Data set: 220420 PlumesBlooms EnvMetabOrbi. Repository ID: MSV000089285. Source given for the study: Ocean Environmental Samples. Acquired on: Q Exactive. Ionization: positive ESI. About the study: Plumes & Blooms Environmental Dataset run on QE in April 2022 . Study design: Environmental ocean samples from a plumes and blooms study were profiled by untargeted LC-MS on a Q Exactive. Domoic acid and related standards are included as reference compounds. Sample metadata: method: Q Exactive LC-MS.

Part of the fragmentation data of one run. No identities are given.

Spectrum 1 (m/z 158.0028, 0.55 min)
125.003 100
106.992 97
97.008 48
78.997 20
158.003 4
130.008 4
111.968 3
102.091 3
148.018 2
98.096 2
129.979 1
120.023 1

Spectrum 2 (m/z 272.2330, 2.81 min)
227.176 100
100.112 45
209.165 25
83.086 1

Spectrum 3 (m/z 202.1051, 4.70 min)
142.159 100
90.055 58

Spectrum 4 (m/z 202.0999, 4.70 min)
142.159 100
90.055 57

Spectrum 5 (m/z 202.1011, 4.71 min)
142.159 100
90.055 58

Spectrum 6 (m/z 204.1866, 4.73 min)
204.186 100
142.159 17
144.166 17
92.059 9
143.163 9
90.055 8
91.058 7

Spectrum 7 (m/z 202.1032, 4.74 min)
142.159 100
90.055 58

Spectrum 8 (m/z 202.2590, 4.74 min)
142.159 100
90.055 59

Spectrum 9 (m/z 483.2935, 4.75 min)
246.144 100
80.948 35
224.162 23
282.120 1

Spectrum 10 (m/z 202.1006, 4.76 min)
142.159 100
90.055 58

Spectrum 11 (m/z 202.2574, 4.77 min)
142.159 100
90.055 56

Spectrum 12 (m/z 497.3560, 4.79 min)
296.183 100
224.162 37
236.162 18

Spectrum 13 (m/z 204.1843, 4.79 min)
204.186 100
142.159 16
144.166 16
92.059 10
90.055 9
143.163 8
91.058 7
